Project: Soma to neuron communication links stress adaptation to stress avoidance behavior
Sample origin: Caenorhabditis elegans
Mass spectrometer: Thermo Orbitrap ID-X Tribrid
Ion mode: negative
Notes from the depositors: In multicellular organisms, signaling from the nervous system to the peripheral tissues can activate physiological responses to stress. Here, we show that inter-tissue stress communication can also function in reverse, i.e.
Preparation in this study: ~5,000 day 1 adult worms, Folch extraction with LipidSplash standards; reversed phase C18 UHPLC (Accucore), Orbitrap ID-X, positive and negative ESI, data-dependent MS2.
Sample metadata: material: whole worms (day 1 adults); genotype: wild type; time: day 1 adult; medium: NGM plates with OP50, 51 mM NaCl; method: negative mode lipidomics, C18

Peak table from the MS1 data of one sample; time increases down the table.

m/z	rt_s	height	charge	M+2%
385.063	67	1.0e5	-	-
476.192	67	1.0e5	-	-
355.285	67	9.5e4	-	-
375.073	67	9.4e4	-	-
545.297	67	9.3e4	-	-
393.213	67	8.1e4	-	-
452.022	67	8.0e4	-	-
447.260	67	8.0e4	-	-
413.254	67	7.9e4	-	-
355.249	67	7.7e4	-	-
432.232	67	7.5e4	-	-
313.042	67	7.0e4	-	-
457.317	67	6.1e4	-	-
265.148	68	4.5e5	-	-
410.231	68	2.9e5	-	-
416.021	68	2.7e5	-	-
285.171	68	1.8e5	-	-
391.019	68	1.8e5	-	-
376.187	68	1.7e5	-	-
427.055	68	1.7e5	-	-
283.191	68	1.6e5	-	-
321.171	68	1.4e5	-	-
373.008	68	1.3e5	-	-
261.134	68	1.2e5	-	-
295.191	68	1.1e5	-	-
417.285	68	1.0e5	-	-
509.028	68	8.9e4	-	-
385.099	68	8.4e4	-	-
451.218	68	8.3e4	-	-
514.258	68	8.0e4	-	-
325.129	68	8.0e4	-	-
355.212	68	7.2e4	-	-
429.176	68	6.5e4	-	-
353.197	68	6.5e4	-	-
333.155	70	4.3e5	-	-
287.186	70	4.0e5	-	-
459.223	70	3.8e5	-	-
419.192	70	2.7e5	-	-
359.207	70	2.1e5	-	-
361.150	70	1.6e5	-	-
339.254	70	1.6e5	-	-
327.217	70	1.6e5	-	-
333.192	70	1.5e5	-	-
321.155	70	1.3e5	-	-
343.212	70	1.3e5	-	-
297.207	70	1.3e5	-	-
405.213	70	1.3e5	-	-
363.202	70	1.3e5	-	-
373.150	70	1.2e5	-	-
347.134	70	1.2e5	-	-
313.202	70	1.2e5	-	-
371.280	70	1.2e5	-	-
317.828	70	1.2e5	-	-
566.997	70	1.2e5	-	-
403.160	70	1.2e5	-	-
493.265	70	1.2e5	-	-
425.327	70	1.2e5	-	-
289.202	70	1.1e5	-	-
489.270	70	1.1e5	-	-
369.228	70	1.1e5	-	-
361.223	70	1.0e5	-	-
265.181	70	1.0e5	-	-
563.307	70	1.0e5	-	-
417.249	70	1.0e5	-	-
492.978	70	1.0e5	-	-
311.169	70	1.0e5	-	-
469.317	70	1.0e5	-	-
447.083	70	1.0e5	-	-
357.228	70	1.0e5	-	-
429.192	70	9.5e4	-	-
353.233	70	9.1e4	-	-
311.259	70	9.1e4	-	-
250.153	70	9.1e4	-	-
471.259	70	8.9e4	-	-
427.306	70	8.8e4	-	-
287.223	70	8.5e4	-	-
523.275	70	8.3e4	-	-
445.280	70	7.9e4	-	-
385.150	70	7.8e4	-	-
549.291	70	7.6e4	-	-
330.164	70	7.6e4	-	-
383.244	70	7.3e4	-	-
403.270	70	7.2e4	-	-
390.184	70	7.1e4	-	-
391.233	70	7.0e4	-	-
439.306	70	6.9e4	-	-
479.250	70	6.9e4	-	-
358.195	70	6.8e4	-	-
272.122	70	6.2e4	-	-
369.068	70	6.1e4	-	-
353.160	70	5.8e4	-	-
626.964	70	5.6e4	-	-
425.290	70	5.3e4	-	-
397.259	70	5.3e4	-	-
309.280	70	5.3e4	-	-
887.421	71	5.8e5	1	16
293.086	71	4.9e5	-	-
335.223	71	4.8e5	-	-
489.213	71	4.6e5	1	-
472.247	71	3.5e5	1	32
345.155	71	3.4e5	1	-
450.262	71	3.2e5	1	-
333.207	71	2.9e5	-	-
510.284	71	2.8e5	-	-
433.207	71	2.6e5	-	-
375.202	71	2.5e5	-	-
535.233	71	2.4e5	-	-
451.022	71	2.4e5	-	-
347.207	71	2.4e5	-	-
427.234	71	2.3e5	-	-
341.196	71	2.2e5	-	-
415.197	71	2.0e5	-	-
327.181	71	2.0e5	-	-
263.165	71	1.9e5	-	-
481.228	71	1.8e5	-	-
337.238	71	1.7e5	-	-
395.192	71	1.7e5	-	-
494.288	71	1.5e5	-	-
329.233	71	1.5e5	-	-
469.229	71	1.4e5	-	-
536.236	71	1.4e5	-	-
517.302	71	1.3e5	-	-
477.270	71	1.3e5	-	-
251.165	71	1.2e5	-	-
345.228	71	1.2e5	-	-
331.191	71	1.2e5	-	-
443.228	71	1.1e5	-	-
267.124	71	1.1e5	-	-
275.165	71	1.1e5	-	-
363.166	71	1.1e5	-	-
451.255	71	1.1e5	-	-
429.249	71	1.1e5	-	-
547.276	71	1.1e5	-	-
325.184	71	1.0e5	-	-
369.264	71	1.0e5	-	-
463.255	71	1.0e5	-	-
443.192	71	1.0e5	-	-
475.290	71	9.9e4	-	-
457.207	71	9.6e4	-	-
419.265	71	9.5e4	-	-
401.254	71	9.4e4	-	-
509.260	71	9.4e4	-	-
381.009	71	9.3e4	-	-
447.186	71	9.1e4	-	-
539.271	71	9.0e4	-	-
505.229	71	8.9e4	-	-
349.186	71	8.9e4	-	-
503.249	71	8.8e4	-	-
493.228	71	8.7e4	-	-
441.249	71	8.7e4	-	-
521.260	71	8.7e4	-	-
374.190	71	8.7e4	-	-
487.291	71	8.5e4	-	-
591.302	71	8.2e4	-	-
397.223	71	8.1e4	-	-
547.312	71	8.1e4	-	-
551.271	71	7.7e4	-	-
409.208	71	7.5e4	-	-
289.093	71	7.3e4	-	-
555.265	71	7.0e4	-	-
280.236	71	6.7e4	-	-
257.239	71	6.7e4	-	-
395.228	71	6.6e4	-	-
411.311	71	6.4e4	-	-
575.307	71	5.9e4	-	-
464.278	71	5.7e4	-	-
502.075	71	5.5e4	-	-
473.235	73	5.4e5	1	-
309.119	73	4.9e5	-	-
448.246	73	4.6e5	-	-
492.273	73	4.2e5	1	-
311.223	73	4.1e5	1	-
660.315	73	3.5e5	-	-
371.047	73	2.9e5	-	-
391.197	73	2.9e5	-	-
285.207	73	2.8e5	-	-
445.066	73	2.6e5	1	-
407.192	73	2.6e5	-	-
313.238	73	2.6e5	-	-
325.238	73	2.4e5	-	-
447.223	73	2.2e5	-	-
309.207	73	2.2e5	-	-
431.183	73	2.1e5	-	-
510.989	73	1.8e5	-	-
379.197	73	1.7e5	-	-
371.207	73	1.4e5	-	-
291.196	73	1.4e5	-	-
511.989	73	1.4e5	-	-
489.234	73	1.4e5	-	-
505.265	73	1.3e5	-	-
387.238	73	1.2e5	-	-
463.218	73	1.2e5	-	-
277.181	73	1.2e5	-	-
503.286	73	1.2e5	-	-
461.275	73	1.2e5	-	-
421.208	73	1.2e5	-	-
317.197	73	1.2e5	-	-
453.234	73	1.2e5	-	-
369.192	73	1.1e5	-	-
253.181	73	1.1e5	-	-
277.129	73	1.1e5	-	-
519.244	73	1.1e5	-	-
383.280	73	1.0e5	-	-
371.134	73	1.0e5	-	-
325.275	73	1.0e5	-	-
421.244	73	1.0e5	-	-
307.191	73	9.9e4	-	-
339.181	73	9.8e4	-	-
533.296	73	9.8e4	-	-
441.213	73	9.7e4	-	-
375.239	73	9.6e4	-	-
531.318	73	9.5e4	-	-
274.138	73	9.2e4	-	-
441.322	73	8.9e4	-	-
323.223	73	8.7e4	-	-
481.316	73	8.7e4	-	-
536.299	73	8.3e4	-	-
476.278	73	8.2e4	-	-
535.312	73	8.2e4	-	-
316.148	73	7.7e4	-	-
401.290	73	7.5e4	-	-
339.217	73	5.9e4	-	-
448.174	74	4.4e5	-	-
421.155	74	3.1e5	-	-
309.101	74	2.1e5	-	-
449.239	74	1.8e5	-	-
291.091	74	1.7e5	-	-
389.218	74	1.4e5	-	-
369.301	74	1.3e5	-	-
491.249	74	1.1e5	-	-
315.217	74	9.6e4	-	-
399.238	74	9.3e4	-	-
258.207	74	9.2e4	-	-
397.186	74	8.8e4	-	-
529.265	74	8.7e4	-	-
305.176	74	8.2e4	-	-
585.008	74	6.2e4	-	-
431.068	74	6.0e4	-	-
325.148	76	8.7e4	-	-
355.139	76	6.9e4	-	-
531.235	77	7.6e4	-	-
499.171	77	5.7e4	-	-
514.017	79	1.2e5	-	-
313.097	79	7.9e4	-	-
385.178	79	5.4e4	-	-
279.109	80	1.0e5	-	-
531.157	80	8.0e4	-	-
498.262	82	4.8e5	1	-
447.063	82	2.9e5	1	22
448.095	82	2.1e5	1	16
413.196	82	2.1e5	1	-
294.124	82	2.0e5	-	-
424.246	82	1.2e5	-	-
499.092	82	1.1e5	1	-
281.139	82	5.9e4	-	-
288.218	83	5.4e4	-	-
346.259	85	1.0e5	-	-
286.239	85	6.0e4	-	-
487.233	85	5.7e4	-	-
474.262	87	3.6e5	1	-
267.196	87	1.2e5	-	-
421.076	87	1.2e5	-	-
467.243	88	1.4e5	-	-
360.046	88	1.3e5	-	-
300.025	88	1.3e5	-	-
361.044	88	9.7e4	-	-
574.315	90	2.0e5	1	-
547.077	90	8.5e4	-	-
293.139	91	1.7e5	1	-
389.269	91	5.9e4	-	-
494.288	93	9.6e4	-	-
334.919	94	7.4e4	-	-
394.940	94	6.7e4	-	-
379.143	96	1.2e5	-	-
442.139	96	1.2e5	-	-
296.114	96	8.6e4	-	-
415.119	96	6.8e4	-	-
525.201	96	5.9e4	-	-
315.196	97	4.7e5	1	-
361.132	97	4.3e5	1	14
313.078	97	3.1e5	-	-
297.047	97	1.1e5	-	-
493.136	97	5.2e4	-	-
353.091	100	3.8e5	1	13
315.254	100	1.4e5	-	-
326.234	100	9.2e4	-	-
550.315	100	5.4e4	-	-
350.233	102	1.6e5	-	-
754.393	102	7.5e4	-	-
311.168	103	9.4e4	-	-
507.030	105	3.5e5	1	-
445.066	105	1.9e5	1	-
453.156	105	9.8e4	-	-
391.285	105	7.5e4	-	-
283.079	105	5.3e4	-	-
476.278	106	2.8e5	-	-
301.217	106	2.2e5	1	-
682.333	106	2.2e5	1	-
313.181	106	6.7e4	-	-
1141.647	106	5.7e4	-	-
271.228	108	4.3e5	1	-
586.315	108	9.8e4	-	-
254.212	108	6.2e4	-	-
580.266	109	1.2e5	-	-
603.304	109	7.8e4	-	-
559.312	109	6.5e4	-	-
575.307	109	6.5e4	-	-
559.276	109	5.8e4	-	-
319.228	111	4.9e5	1	-
602.337	111	3.0e5	1	-
501.074	111	1.5e5	-	-
526.294	111	1.3e5	1	-
298.239	111	7.4e4	-	-
277.217	111	6.7e4	-	-
630.387	111	5.7e4	-	-
302.234	112	5.1e5	1	-
538.315	112	1.9e5	1	-
296.223	112	1.5e5	-	-
427.055	112	1.5e5	-	-
358.260	112	8.7e4	-	-
475.114	112	7.1e4	-	-
469.353	112	5.4e4	-	-
269.212	114	5.6e5	1	-
317.212	114	3.7e5	1	-
383.138	114	2.9e5	-	-
698.367	114	1.2e5	1	-
324.116	114	7.8e4	-	-
352.249	115	3.0e5	1	-
421.226	115	1.3e5	-	-
517.229	115	5.4e4	-	-
276.160	117	7.9e4	-	-
474.262	118	4.5e5	1	-
464.278	118	2.0e5	1	-
436.247	118	1.6e5	-	-
461.202	118	8.7e4	-	-
501.099	120	2.0e5	1	-
462.262	120	1.1e5	-	-
303.153	120	1.1e5	-	-
340.249	120	8.0e4	-	-
293.212	122	4.7e5	1	-
526.315	122	3.4e5	1	-
526.257	122	1.6e5	1	-
365.109	122	6.3e4	-	-
405.249	122	5.7e4	-	-
302.985	122	5.3e4	-	-
564.330	123	1.2e5	-	-
376.249	125	2.4e5	1	-
726.398	125	5.3e4	-	-
325.184	126	1.5e5	-	-
321.243	128	3.6e5	1	-
610.418	128	5.8e4	-	-
680.356	128	5.3e4	-	-
424.247	129	5.3e5	1	-
346.144	129	8.7e4	-	-
450.262	131	3.1e5	1	-
298.247	131	2.4e5	-	-
473.283	131	2.3e5	1	-
268.228	131	2.1e5	-	-
351.166	131	1.3e5	-	-
644.402	131	1.1e5	1	-
390.265	131	7.6e4	-	-
304.205	131	6.8e4	-	-
314.234	131	6.6e4	-	-
371.244	131	6.4e4	-	-
317.155	131	5.4e4	-	-
552.330	132	4.1e5	1	-
750.398	132	6.4e4	-	-
582.281	132	5.1e4	-	-
372.275	134	2.0e5	1	-
310.239	134	1.4e5	-	-
350.237	134	1.1e5	-	-
980.512	134	6.6e4	-	-
435.151	135	3.4e5	1	-
312.254	135	1.6e5	-	-
684.349	135	1.0e5	-	-
296.231	135	8.1e4	-	-
433.317	137	5.3e4	-	-
292.090	138	7.0e4	-	-
515.249	138	5.7e4	-	-
308.121	140	5.2e5	1	9
283.228	140	1.9e5	-	-
478.257	140	7.9e4	-	-
478.294	140	6.0e4	-	-
285.243	141	4.4e5	1	-
361.132	141	2.5e5	-	-
257.212	141	1.2e5	-	-
366.265	141	5.8e4	-	-
764.414	143	1.2e5	1	-
250.145	143	1.0e5	-	-
575.344	143	5.3e4	-	-
295.228	144	4.1e5	-	-
622.333	144	7.3e4	-	-
528.273	144	6.7e4	-	-
740.414	144	6.0e4	-	-
596.334	146	1.8e5	-	-
575.108	146	9.8e4	-	-
558.281	147	1.9e5	-	-
433.066	147	1.0e5	-	-
330.265	147	6.9e4	-	-
561.255	147	6.4e4	-	-
